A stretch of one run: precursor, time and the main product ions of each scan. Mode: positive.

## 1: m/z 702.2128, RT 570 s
<mz>281.0511 341.0185 355.0714 371.1000 384.3256 385.3293 401.3524 402.3551 429.0884 445.1234 665.5967 666.5988 667.6080 684.6111</mz>
<height>5 9 15 10 24 30 13 29 9 7 5 100 6 20</height>

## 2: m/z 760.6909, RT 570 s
<mz>105.0700 381.3799 384.3247 401.3487 409.4188 665.5943 673.6392 683.5889 683.6099 683.6436 693.6107 701.6179 725.5195 725.5516</mz>
<height>4 9 20 28 4 100 11 5 5 8 6 48 4 5</height>

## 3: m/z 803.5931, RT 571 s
<mz>102.1290 219.1732 220.1775 221.1815 730.4466 732.5209 750.5594 768.5253 768.5589 768.6235 785.5321 785.5974 786.5221 786.5667</mz>
<height>3 58 100 22 3 3 3 4 3 2 3 2 12 2</height>

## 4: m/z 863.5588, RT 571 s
<mz>80.0512 125.1343 149.0955 187.1472 219.1639 219.1753 219.1945 220.1774 431.1701 479.3651 684.5433 845.6216 845.6390 863.5538</mz>
<height>100 6 5 5 24 13 3 48 12 8 10 17 6 42</height>

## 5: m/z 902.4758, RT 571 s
<mz>120.0806 384.3250 401.3591 460.3311 515.2678 540.2572 547.3042 572.2719 572.3015 687.3181 719.3415 870.4504 884.4969 902.4758</mz>
<height>4 10 4 43 8 100 4 6 7 38 8 47 4 51</height>

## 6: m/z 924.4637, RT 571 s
<mz>413.3647 443.3040 460.3184 460.3360 460.3579 540.2371 540.2625 844.4929 844.5304 844.5726 888.6097 889.6223 889.6522 924.4559</mz>
<height>3 7 11 4 8 4 4 4 38 10 3 8 4 100</height>

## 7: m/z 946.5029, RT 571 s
<mz>239.1630 399.2608 460.3292 460.3701 540.2512 638.3082 703.3126 703.3347 735.3328 911.7282 914.4371 914.4632 914.5006 928.6411</mz>
<height>6 7 33 6 100 6 7 17 15 5 18 10 9 16</height>

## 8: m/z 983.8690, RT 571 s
<mz>384.3169 401.3528 423.3489 460.3261 665.5945 666.5953 683.5820 683.6160 947.8278 947.8588 965.8154 965.8466 965.8760 983.8657</mz>
<height>17 20 3 6 100 5 3 6 6 6 3 8 12 41</height>

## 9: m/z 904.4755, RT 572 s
<mz>120.0806 157.0767 443.3024 443.3221 460.3281 461.3488 541.2587 542.2245 542.2595 574.2597 689.3268 872.4312 872.4742 904.4681</mz>
<height>5 5 9 6 47 6 14 11 100 8 31 16 23 24</height>

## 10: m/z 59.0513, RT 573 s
<mz>41.0390 42.0124 43.0206 44.0282</mz>
<height>11 10 100 7</height>

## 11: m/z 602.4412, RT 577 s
<mz>60.0838 67.0558 69.0723 81.0711 107.0480 133.0889 243.2123 375.2532 398.3543 567.4106 567.4370 584.4892 584.5336 602.4463</mz>
<height>84 10 8 11 13 11 15 12 13 7 34 38 15 100</height>

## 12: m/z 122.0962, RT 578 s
<mz>51.0233 53.0399 65.0393 66.0476 77.0386 78.0342 79.0542 80.0532 81.0702 92.0504 106.0636 107.0719 120.0793 122.0948</mz>
<height>3 7 3 6 40 6 39 7 9 4 39 16 10 100</height>

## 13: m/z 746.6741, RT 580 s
<mz>384.3258 401.3523 566.4725 584.4797 665.5942 666.5975 683.6028 693.6330 701.6161 702.6426 711.6608 723.5959 729.6458 746.6697</mz>
<height>36 37 4 4 100 4 24 9 52 4 4 76 8 11</height>

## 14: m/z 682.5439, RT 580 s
<mz>100.1128 217.1519 364.3550 365.3587 381.3842 382.3867 383.2383 421.3771 449.3737 493.3811 566.4445 646.6286 664.6366 665.5171</mz>
<height>4 6 6 7 13 25 4 3 6 4 5 100 28 13</height>

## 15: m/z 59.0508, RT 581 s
<mz>41.0409 42.0116 42.0172 43.0204 44.0343 53.0031 59.0509</mz>
<height>10 9 3 100 3 2 12</height>

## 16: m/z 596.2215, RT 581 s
<mz>109.1028 149.1321 223.0657 251.2022 281.0518 311.2565 325.2396 341.0220 355.0699 371.1060 519.1401 543.5102 561.4466 561.5215</mz>
<height>5 9 5 15 43 31 10 6 13 6 5 8 100 9</height>

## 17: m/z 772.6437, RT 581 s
<mz>81.0717 89.0612 203.1852 407.3771 425.3496 665.5027 701.6470 719.5349 719.5783 737.5268 737.5652 737.6169 754.5803 772.6384</mz>
<height>10 11 12 9 12 55 23 100 77 58 16 23 24 95</height>

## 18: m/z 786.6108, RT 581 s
<mz>421.3333 588.5003 589.5060 606.5862 655.4483 705.4853 733.5908 750.5663 751.5243 751.5998 768.5404 768.6324 769.5274 770.5092</mz>
<height>20 71 47 48 100 26 40 40 94 80 54 41 54 41</height>

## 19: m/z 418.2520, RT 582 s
<mz>46.0687 55.0575 83.0498 101.0588 111.0434 129.0529 129.0641 136.0750 149.0247 183.1052 201.1137 215.1802 255.1531 401.2319</mz>
<height>18 8 10 28 55 61 8 9 9 38 100 11 18 15</height>

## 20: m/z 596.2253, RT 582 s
<mz>81.0698 251.2015 281.0533 311.2587 325.2179 355.0755 415.0407 429.0886 503.1117 560.4857 560.5119 561.4447 578.4672 578.5151</mz>
<height>5 10 20 20 5 4 7 6 5 7 7 100 6 18</height>

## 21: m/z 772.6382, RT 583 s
<mz>203.1814 213.1648 325.2960 407.3704 413.3720 439.3652 683.6128 719.4958 719.5475 719.6141 736.5907 737.5817 737.6203 772.6322</mz>
<height>10 31 19 61 19 15 24 81 12 37 13 38 19 100</height>

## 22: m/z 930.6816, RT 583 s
<mz>97.1031 157.1178 161.1352 267.1920 285.2074 325.2026 583.4274 877.5975 894.6373 895.6093 912.6566 913.6658 930.6678</mz>
<height>4 10 1 16 5 8 9 12 5 5 19 22 100</height>

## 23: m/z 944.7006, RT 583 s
<mz>125.0944 143.0991 143.1117 204.0929 267.1974 441.3243 773.6446 909.6552 909.7166 926.6243 927.6652 944.6997</mz>
<height>1 1 2 2 21 5 2 13 16 24 5 100</height>

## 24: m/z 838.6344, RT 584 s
<mz>97.1016 135.1160 149.0957 453.3615 551.4080 551.4279 571.4480 578.5460 595.5256 631.5109 785.5721 785.6296 803.5317 803.5825</mz>
<height>11 13 14 24 13 57 20 20 14 53 80 24 100 44</height>

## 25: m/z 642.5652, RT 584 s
<mz>105.0695 129.0544 281.2494 385.3026 401.3031 505.3589 579.4927 589.4822 607.4725 624.5543 625.3826 625.4141 626.4241 642.5634</mz>
<height>84 6 7 13 8 9 11 10 6 6 17 100 13 9</height>

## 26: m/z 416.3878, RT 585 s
<mz>73.0275 89.0577 94.0652 119.0828 135.1146 136.1080 149.1342 332.2909 374.3378</mz>
<height>3 4 27 7 7 16 5 100 85</height>

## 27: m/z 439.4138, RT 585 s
<mz>55.0549 71.0874 80.0479 95.0818 109.0963 123.1192 133.0620 147.1161 189.1641 318.2762 360.3360 385.3784 421.3273 421.3998</mz>
<height>19 16 72 44 14 14 30 83 18 23 74 26 53 100</height>

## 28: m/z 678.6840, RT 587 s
<mz>303.3061 304.3087 305.3096 312.3229 313.3309 322.3161 323.3222 324.3220 338.3430 339.3450 340.3478 341.3503 660.5718 678.6742</mz>
<height>4 8 6 13 13 15 12 3 31 100 87 32 5 6</height>

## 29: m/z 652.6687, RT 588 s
<mz>304.3056 306.3093 312.3250 312.3828 313.3263 314.3337 315.3381 322.3231 323.3167 338.3453 339.3484 340.3494 341.3503 617.4947</mz>
<height>4 2 100 3 45 35 15 3 6 12 28 23 14 2</height>

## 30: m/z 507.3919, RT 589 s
<mz>94.0645 116.9658 195.0362 220.1669 250.1801 262.2176 297.2032 304.2645 339.2272 381.3000 465.3537 507.3867</mz>
<height>9 9 8 56 2 78 10 100 5 4 9 21</height>

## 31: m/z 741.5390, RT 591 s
<mz>86.0995 199.1755 312.3331 381.3760 403.3717 411.3600 421.3724 421.3980 429.3712 430.3740 449.3720 646.5895 682.6548 688.5854</mz>
<height>13 6 11 9 8 6 22 11 63 100 12 6 9 12</height>

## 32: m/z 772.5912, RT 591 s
<mz>80.0512 86.0975 245.1859 421.3716 427.3123 449.3679 467.3739 580.4684 580.5110 637.4742 665.5416 693.5480 737.5507 772.5912</mz>
<height>9 9 31 7 4 18 12 15 5 4 4 100 9 8</height>

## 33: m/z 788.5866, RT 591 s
<mz>280.2617 312.3254 360.3233 395.3709 554.4898 572.4753 572.4977 590.4965 590.5120 752.5658 753.4923 771.5110 771.5542 788.5975</mz>
<height>24 41 76 14 19 38 100 20 49 71 18 22 36 41</height>

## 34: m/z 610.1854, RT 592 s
<mz>147.0684 221.0848 253.2153 266.9976 281.0407 281.0567 339.2532 355.0661 400.9776 412.3760 463.3919 575.4553 592.4686 592.5161</mz>
<height>16 31 7 22 8 8 10 100 17 16 10 11 11 48</height>

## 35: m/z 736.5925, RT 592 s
<mz>86.0971 245.1884 358.2666 447.3958 475.3972 492.4164 493.4015 606.4754 683.5690 701.5441 719.5615 724.5150 724.5963 724.6516</mz>
<height>9 24 11 12 20 9 7 14 9 8 81 11 100 6</height>

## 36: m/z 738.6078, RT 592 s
<mz>86.0984 245.1859 312.3227 421.3733 427.3561 449.3755 467.3759 580.4587 675.5244 693.5480 702.5670 703.5359 721.5482 738.5980</mz>
<height>19 39 46 19 38 36 26 31 23 100 13 24 18 85</height>

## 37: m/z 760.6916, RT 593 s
<mz>355.2940 384.3249 401.3502 580.5110 665.5977 683.5956 683.6206 684.6248 701.6124 701.6453 707.5795 725.4813 725.5903 760.6840</mz>
<height>7 47 40 4 100 20 8 5 45 10 3 4 5 7</height>

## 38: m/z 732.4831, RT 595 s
<mz>80.0513 119.0863 384.3209 401.3532 653.4496 665.5995 679.5951 697.4986 697.5903 701.6209 714.5500 714.6456 715.5307 732.4913</mz>
<height>24 33 33 43 64 66 33 35 41 44 30 16 18 100</height>

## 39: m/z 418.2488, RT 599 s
<mz>46.0689 55.0560 80.0491 101.0612 111.0436 129.0547 147.0690 153.0554 183.0984 201.1110 311.1577 329.1653 401.2129</mz>
<height>36 5 20 14 43 73 34 8 59 93 22 43 100</height>

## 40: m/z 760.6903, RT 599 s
<mz>131.0871 355.3027 384.3256 401.3507 665.5942 666.5813 683.5952 683.6161 701.5764 701.6159 725.5594 725.5984 742.5472 760.6909</mz>
<height>3 4 47 36 100 3 12 21 7 49 3 4 5 8</height>

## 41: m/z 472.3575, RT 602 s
<mz>69.0730 80.0488 100.1116 109.1000 125.1335 268.1814 393.3175 431.2714 431.2965 431.3253 437.3896</mz>
<height>5 9 3 3 2 24 100 4 3 27 3</height>

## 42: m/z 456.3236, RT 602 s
<mz>155.0852 183.1265 197.1265 198.1059 207.1184 209.1293 214.1452 224.1595 235.1463 253.1503 268.1862 415.3015 415.3217 439.3377</mz>
<height>8 13 7 7 9 17 7 23 8 25 23 100 8 32</height>

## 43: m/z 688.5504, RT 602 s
<mz>181.1227 183.1389 301.1777 319.1899 341.3061 583.4474 625.4683 625.4883 639.5792 652.5645 653.5190 670.5743 670.6354 671.6373</mz>
<height>69 30 31 40 26 50 35 100 28 28 42 43 75 29</height>

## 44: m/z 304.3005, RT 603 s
<mz>58.0673 65.0406 91.0560 98.9861 212.2355 212.2458 220.1728 269.1809 304.3009</mz>
<height>18 3 62 4 14 3 11 8 100</height>

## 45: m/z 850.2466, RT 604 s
<mz>223.0662 266.9989 281.0475 297.0795 341.0167 355.0692 371.0990 429.0793 445.1163 503.1041 519.1423 577.1219 815.2130 850.2477</mz>
<height>8 15 22 7 22 100 57 36 32 8 12 7 10 33</height>

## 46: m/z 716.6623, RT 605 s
<mz>105.0698 355.2985 358.3103 367.3031 375.3409 384.3270 401.3543 639.5795 640.5610 657.5669 657.5965 663.5673 681.5957 699.5963</mz>
<height>5 5 51 3 17 38 20 100 4 10 23 4 4 3</height>

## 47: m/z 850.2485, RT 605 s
<mz>221.0847 223.0627 266.9997 281.0513 297.0789 341.0191 355.0712 371.1024 415.0363 429.0894 445.1194 503.1069 815.2007 850.2509</mz>
<height>7 10 14 23 8 32 100 58 6 31 32 11 12 52</height>

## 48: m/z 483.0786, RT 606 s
<mz>73.0474 83.0893 95.0869 97.1049 109.1028 123.1136 135.1159 147.0647 219.2198 237.2192 324.9903 341.0080 447.4402 483.0805</mz>
<height>64 31 86 47 42 38 31 45 30 47 37 100 93 30</height>

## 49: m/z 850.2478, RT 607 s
<mz>223.0628 267.0018 281.0493 341.0193 355.0692 371.1031 381.3853 415.0379 429.0865 445.1189 503.1109 815.1671 815.2088 850.2495</mz>
<height>16 12 23 40 100 73 14 19 53 34 16 11 18 54</height>

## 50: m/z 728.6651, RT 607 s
<mz>355.2961 367.3107 381.3826 384.3270 401.3529 647.6319 657.4904 665.5910 674.5976 683.6063 693.5594 710.5695 710.6116 728.6586</mz>
<height>4 4 5 42 39 7 6 100 4 41 7 3 6 17</height>

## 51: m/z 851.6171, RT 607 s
<mz>195.0377 207.0317 341.0238 342.0193 355.0905 357.0748 372.1099 375.3452 429.0866 430.0937 639.5768 665.6024 817.2153 833.6315</mz>
<height>100 12 12 18 20 12 27 12 31 22 21 22 12 18</height>

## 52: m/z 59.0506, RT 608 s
<mz>41.0400 42.0143 42.8918 43.0201 44.0262 51.9975 53.0035</mz>
<height>4 11 7 100 6 8 16</height>

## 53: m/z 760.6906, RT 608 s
<mz>355.2977 384.3231 386.3442 401.3506 665.5469 665.5977 683.5971 683.6215 701.6137 702.6273 705.5587 705.5924 725.5578 760.7009</mz>
<height>4 34 8 31 4 100 21 5 47 5 14 26 4 4</height>

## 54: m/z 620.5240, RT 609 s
<mz>95.0873 105.0698 133.0872 138.0511 147.1212 161.1299 163.1415 289.1782 307.1865 339.3366 395.3664 399.3838 585.4376 602.5435</mz>
<height>33 9 16 11 17 17 12 93 32 34 100 27 17 56</height>

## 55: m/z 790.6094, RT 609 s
<mz>313.3176 384.3220 401.3419 631.5040 665.6042 701.6101 705.6013 755.5504 755.5892 772.5117 772.5667 772.6373 773.3759 790.5975</mz>
<height>20 47 34 19 53 37 37 46 79 26 26 21 28 100</height>

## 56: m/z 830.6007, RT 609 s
<mz>184.0718 241.2166 297.1511 361.2778 381.3835 427.3033 613.4058 645.6093 708.5947 708.6436 745.5459 777.6000 795.6360 830.6085</mz>
<height>9 35 7 8 8 49 20 30 28 7 7 15 7 100</height>

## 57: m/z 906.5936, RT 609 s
<mz>139.1086 149.0575 195.1375 481.3095 580.4156 623.4249 655.4584 665.4077 671.4677 726.5512 789.4937 807.5007 839.5133 906.5991</mz>
<height>8 8 5 7 8 61 9 18 4 18 100 19 39 97</height>

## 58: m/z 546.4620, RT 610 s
<mz>89.0588 126.0921 127.0757 133.0861 319.2585 384.3753 510.4456 510.4677 511.3927 528.4636 529.3526 529.3884 529.4306 529.4631</mz>
<height>13 30 16 13 15 22 70 13 22 100 19 84 62 19</height>

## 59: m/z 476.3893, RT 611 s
<mz>80.0506 81.0713 95.0837 121.0642 147.0795 161.1001 397.3514</mz>
<height>100 3 4 21 7 2 22</height>

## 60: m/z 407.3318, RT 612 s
<mz>41.0405 57.0747 69.0717 83.0860 109.0990 111.1191 123.1127 131.0852 173.1006 217.1974 268.1819 407.3335</mz>
<height>3 4 20 15 12 3 7 8 6 2 12 100</height>

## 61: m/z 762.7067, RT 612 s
<mz>121.0645 385.3188 397.3475 403.3619 445.3850 645.6165 645.6446 666.6053 667.5967 667.6198 681.5864 685.6191 703.6040 727.5827</mz>
<height>14 4 100 5 4 9 8 5 7 5 5 10 13 5</height>

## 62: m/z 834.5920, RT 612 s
<mz>144.0636 364.2780 397.3522 412.2811 412.3114 430.3112 670.5242 688.5276 688.5613 781.6268 798.5744 799.5106 816.5096 816.5848</mz>
<height>8 5 7 6 24 15 100 29 11 5 8 5 5 7</height>

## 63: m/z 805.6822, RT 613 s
<mz>57.0740 83.0857 97.1011 121.0635 135.0815 149.1365 165.1644 263.2743 325.2685 396.3378 397.3461 409.3446 666.6027 805.6835</mz>
<height>5 12 5 23 5 5 4 3 7 5 100 88 6 7</height>

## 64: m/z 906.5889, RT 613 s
<mz>195.1377 431.2828 481.3320 605.4143 623.4246 673.4658 789.4937 789.5444 821.4924 821.5218 839.5229 839.5671 871.5750 906.5928</mz>
<height>4 7 4 5 33 8 52 6 5 14 21 4 11 100</height>

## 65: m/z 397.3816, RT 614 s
<mz>71.0866 81.0712 83.0863 95.0858 97.1007 109.1011 121.0644 123.1155 135.0797 147.0800 161.0955 165.1650 175.1113 313.2491</mz>
<height>4 5 3 9 4 7 100 5 6 12 9 3 4 3</height>

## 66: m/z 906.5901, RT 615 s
<mz>429.3006 431.2773 481.3208 605.4207 623.4285 655.4541 673.4537 673.4771 771.4819 789.4891 821.5087 839.5200 871.5497 906.5874</mz>
<height>3 6 7 6 33 5 7 5 5 58 11 16 9 100</height>

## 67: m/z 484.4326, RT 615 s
<mz>71.0860 85.1032 89.0620 97.1043 101.0591 111.1174 125.0962 125.1297 133.0923 171.1018 467.3504</mz>
<height>19 13 33 37 30 3 18 4 4 100 34</height>

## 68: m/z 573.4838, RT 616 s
<mz>95.0875 115.0752 163.0714 556.4088 556.4438 556.4688 573.4772</mz>
<height>2 1 1 5 6 13 100</height>

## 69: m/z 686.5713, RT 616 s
<mz>105.0725 165.0902 384.3279 385.3280 386.3379 387.3438 401.3461 402.3578 403.3645 404.3736 545.4496 609.4826 668.6125 669.6236</mz>
<height>5 4 10 16 28 27 8 12 10 14 4 23 100 11</height>

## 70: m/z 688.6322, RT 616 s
<mz>372.3239 384.3265 387.3365 389.3477 401.3423 653.4964 653.5972 653.6442 670.4999 670.5936 670.6270 671.5933 671.6185 688.6354</mz>
<height>40 18 6 8 8 7 100 10 11 6 8 18 14 44</height>

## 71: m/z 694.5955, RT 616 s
<mz>163.1435 250.2442 262.2526 313.2392 338.2709 351.3243 653.5849 658.5698 659.5003 659.6364 676.5872 676.6549 688.6235 694.5869</mz>
<height>2 2 3 2 2 3 2 15 3 4 34 6 3 100</height>

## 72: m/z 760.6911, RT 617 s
<mz>236.1445 355.3025 384.3201 401.3489 498.3745 665.5925 681.4689 683.6073 689.5550 701.6166 701.6611 702.6160 760.6870</mz>
<height>2 4 26 33 11 100 7 18 2 50 2 2 9</height>

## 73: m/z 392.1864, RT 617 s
<mz>80.0511 87.0454 105.0720 108.0529 133.0664 134.0719 147.0793 149.0228 150.0271 163.0690 164.0774 182.0923 183.0930 375.1806</mz>
<height>62 63 14 14 28 36 13 100 59 14 17 22 15 16</height>

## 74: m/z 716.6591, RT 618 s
<mz>375.3334 382.3115 384.3194 401.3434 639.5784 653.5837 653.6116 657.5783 657.6089 663.5489 671.6146 681.5870 699.6024 706.5944</mz>
<height>40 30 43 35 100 62 50 38 24 31 59 80 53 61</height>

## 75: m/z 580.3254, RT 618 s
<mz>46.0657 74.0980 80.0489 121.0983 135.1203 151.1143 153.1246 270.2719 535.4133 544.4585 545.5318 562.4984</mz>
<height>5 6 19 31 45 9 26 46 33 33 16 100</height>

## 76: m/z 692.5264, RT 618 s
<mz>105.0707 283.2261 411.3621 463.3722 463.3807 512.4523 512.4743 512.4970 530.4857 639.5433 657.5203 657.5800 674.5740</mz>
<height>8 13 11 17 26 18 33 6 18 20 7 14 100</height>

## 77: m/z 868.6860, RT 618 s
<mz>119.0853 125.0934 303.1842 591.5316 641.4958 688.6158 706.6475 761.5792 761.6182 797.6303 805.6284 833.6650 851.6515 868.6839</mz>
<height>19 19 60 56 44 61 46 64 64 33 66 100 17 34</height>

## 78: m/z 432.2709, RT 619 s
<mz>46.0710 60.0825 80.0470 85.1011 89.0620 119.0838 119.0946 120.0406</mz>
<height>53 100 75 52 64 12 37 25</height>

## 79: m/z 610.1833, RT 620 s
<mz>73.0491 221.0845 266.9985 281.0519 335.2395 355.0674 395.3231 575.4970 575.5622 592.4720 592.5067 592.5684 593.4398 610.1867</mz>
<height>13 23 19 18 6 100 8 11 17 15 10 32 9 60</height>

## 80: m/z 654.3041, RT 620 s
<mz>107.0516 163.0758 207.1015 221.0886 282.2797 325.1472 337.2744 339.2823 601.5222 619.4674 619.5455 619.5735 636.5875 654.3053</mz>
<height>8 17 7 7 6 7 17 6 37 12 12 7 14 100</height>

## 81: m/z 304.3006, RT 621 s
<mz>58.0680 65.0404 91.0546 94.0620 94.0690 111.1121 212.2396 262.2227 304.3019</mz>
<height>12 1 54 2 2 4 30 8 100</height>

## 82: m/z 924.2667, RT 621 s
<mz>223.0613 266.9974 281.0501 297.0813 341.0182 355.0695 371.1010 429.0867 445.1174 503.1041 519.1386 739.5513 889.2400 924.2674</mz>
<height>9 14 23 10 24 100 68 79 56 8 16 10 27 87</height>

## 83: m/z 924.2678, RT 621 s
<mz>147.0651 223.0632 266.9979 281.0493 297.0796 341.0173 355.0688 371.0999 429.0890 445.1176 503.1100 519.1476 889.2301 924.2639</mz>
<height>4 5 11 27 5 24 100 59 62 37 5 5 19 87</height>

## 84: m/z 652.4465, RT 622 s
<mz>279.2357 339.2949 353.2674 383.1361 439.1967 495.2444 495.2637 511.5013 551.3187 607.3875 617.3163 617.5048 634.5715 652.4473</mz>
<height>6 6 20 8 28 9 70 15 72 100 12 76 16 58</height>

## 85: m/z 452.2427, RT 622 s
<mz>80.0501 89.0617 133.0619 134.0656</mz>
<height>100 4 13 10</height>

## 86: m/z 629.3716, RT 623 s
<mz>313.2685 314.2782 327.0747 383.1416 439.2091 495.2475 495.2732 495.2993 576.4948 576.5182 593.5596 594.4892 611.5118 629.3657</mz>
<height>7 5 5 11 3 8 3 3 5 7 4 2 9 100</height>

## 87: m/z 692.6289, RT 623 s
<mz>95.0842 121.0622 123.1187 151.1461 184.0760 411.3626 463.3800 512.4712 656.5853 656.6057 657.5628 674.6014 674.6556 692.6282</mz>
<height>6 19 7 7 6 100 9 9 7 7 13 25 7 23</height>

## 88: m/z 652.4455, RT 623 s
<mz>279.2303 339.2861 353.2628 383.1299 439.1845 439.2078 495.2583 551.3284 567.4544 607.3817 616.5846 617.5090 634.6232 652.4398</mz>
<height>13 23 11 9 8 17 71 92 18 100 9 48 7 66</height>

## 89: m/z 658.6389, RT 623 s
<mz>105.0700 358.3161 359.3111 375.3371 376.3291 384.3265 385.3281 401.3571 402.3550 623.6031 640.5510 640.5839 640.6136 641.5965</mz>
<height>9 23 21 29 9 14 25 13 13 8 13 100 29 18</height>

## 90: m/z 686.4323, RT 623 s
<mz>80.0502 384.3225 385.3239 386.3406 387.3432 401.3592 402.3559 403.3675 404.3728 495.2542 607.3938 668.6111 669.6295 686.4265</mz>
<height>41 11 14 40 43 8 10 11 17 9 13 100 18 14</height>

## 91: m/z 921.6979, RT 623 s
<mz>121.0692 411.3372 548.4678 592.4570 855.5647 921.7109</mz>
<height>5 9 3 3 17 100</height>

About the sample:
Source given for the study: unidentified soil organisms
Mass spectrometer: TripleTOF 5600
Method: positive mode, TripleTOF 5600
Material: soil
Project: Nitrogen deposition soil samples
MassIVE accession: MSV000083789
